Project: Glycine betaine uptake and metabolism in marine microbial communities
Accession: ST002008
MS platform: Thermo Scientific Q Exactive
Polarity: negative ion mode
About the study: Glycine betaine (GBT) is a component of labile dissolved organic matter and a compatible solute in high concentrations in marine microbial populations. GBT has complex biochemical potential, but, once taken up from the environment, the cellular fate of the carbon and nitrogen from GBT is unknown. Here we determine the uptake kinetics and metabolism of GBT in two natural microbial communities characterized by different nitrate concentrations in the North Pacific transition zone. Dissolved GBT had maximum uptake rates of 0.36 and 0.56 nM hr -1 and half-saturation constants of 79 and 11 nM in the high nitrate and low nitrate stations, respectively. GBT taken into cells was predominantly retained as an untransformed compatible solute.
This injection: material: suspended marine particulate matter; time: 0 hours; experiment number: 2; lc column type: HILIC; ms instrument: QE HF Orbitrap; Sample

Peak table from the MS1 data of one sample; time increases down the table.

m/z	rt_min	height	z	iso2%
163.0617	3.66	3.3e5	-	-
129.0911	3.66	1.3e5	-	-
166.9567	3.70	1.4e5	-	-
135.0666	3.70	1.3e5	-	-
216.0889	3.70	8.2e4	-	-
120.0557	3.71	4.9e5	-	-
147.0667	3.71	2.9e5	-	-
144.0558	3.71	2.1e5	-	-
123.0553	3.73	3.9e5	-	-
146.0238	3.73	1.4e5	-	-
112.9845	3.74	1.4e5	-	-
168.9986	3.76	2.6e5	-	-
228.0253	3.76	2.1e5	-	-
61.0170	3.81	2.4e5	-	-
60.9671	3.81	1.8e5	-	-
129.0911	3.81	1.2e5	-	-
112.9981	3.82	1.8e5	-	-
246.9299	3.82	1.8e5	-	-
239.1399	3.82	1.5e5	-	-
80.9156	3.82	1.1e5	-	-
150.9879	3.84	1.2e5	-	-
61.9986	3.85	1.5e5	-	-
102.0549	3.85	1.2e5	-	-
117.0182	3.87	1.0e5	-	-
110.9747	3.88	4.1e5	-	-
560.8768	3.88	1.1e5	-	-
61.0054	3.90	2.6e5	-	-
82.9529	3.93	3.2e5	-	-
171.0668	3.95	3.7e5	-	-
133.0510	3.95	2.5e5	-	-
63.9995	3.95	1.6e5	-	-
221.0817	3.95	1.3e5	-	-
228.0198	3.96	2.2e5	-	-
84.9501	3.96	1.4e5	-	-
61.0099	4.03	1.3e5	-	-
141.0006	4.06	1.1e5	-	-
120.0557	4.07	6.2e5	-	-
130.0401	4.07	5.4e5	-	-
105.0447	4.07	4.9e5	-	-
171.0667	4.07	4.8e5	-	-
118.0400	4.07	4.5e5	-	-
107.0433	4.07	4.4e5	-	-
60.9670	4.09	1.8e5	-	-
336.3275	4.09	1.6e5	-	-
166.9567	4.09	1.4e5	-	-
184.0068	4.10	1.9e5	-	-
186.0064	4.12	3.6e5	-	-
146.0238	4.12	1.4e5	-	-
68.0130	4.15	6.3e5	-	-
82.0287	4.15	6.1e5	-	-
121.0509	4.15	6.0e5	-	-
136.0507	4.15	5.8e5	-	-
131.0353	4.15	5.7e5	-	-
150.0664	4.15	4.9e5	-	-
157.0512	4.15	4.8e5	-	-
186.0780	4.15	4.7e5	-	-
163.0617	4.15	4.7e5	-	-
81.0446	4.15	4.7e5	-	-
105.0447	4.15	4.7e5	-	-
124.0506	4.15	4.6e5	-	-
122.0349	4.15	4.6e5	-	-
148.0508	4.15	4.5e5	-	-
111.0553	4.15	4.3e5	-	-
159.0668	4.15	4.1e5	-	-
123.0554	4.15	4.0e5	-	-
99.0188	4.15	3.1e5	-	-
173.0824	4.15	3.0e5	-	-
110.0348	4.15	2.9e5	-	-
85.0283	4.15	2.5e5	-	-
189.0777	4.15	1.8e5	-	-
99.9247	4.20	1.4e5	-	-
114.0287	4.21	8.8e4	-	-
164.0345	4.23	1.7e5	-	-
400.8685	4.23	1.4e5	-	-
103.9979	4.23	1.2e5	-	-
87.0440	4.24	4.7e5	-	-
137.0347	4.24	2.3e5	-	-
96.0080	4.24	1.2e5	-	-
63.9995	4.28	1.5e5	-	-
116.0289	4.28	1.5e5	-	-
87.0076	4.29	1.3e5	-	-
111.0189	4.29	1.2e5	-	-
129.0598	4.31	8.6e4	-	-
60.9570	4.34	2.8e5	-	-
92.0494	4.34	1.3e5	-	-
227.2016	4.37	1.4e5	-	-
311.1691	4.37	1.2e5	-	-
166.9568	4.39	1.1e5	-	-
112.9845	4.39	1.1e5	-	-
222.9148	4.39	1.0e5	-	-
112.9981	4.39	8.5e4	-	-
246.9298	4.40	1.3e5	-	-
400.8680	4.40	1.2e5	-	-
100.0392	4.40	1.2e5	-	-
99.9247	4.42	9.4e4	-	-
110.0348	4.43	2.4e5	-	-
82.0399	4.45	6.7e5	-	-
105.0447	4.45	5.9e5	-	-
120.0556	4.45	5.7e5	-	-
92.0242	4.45	5.6e5	-	-
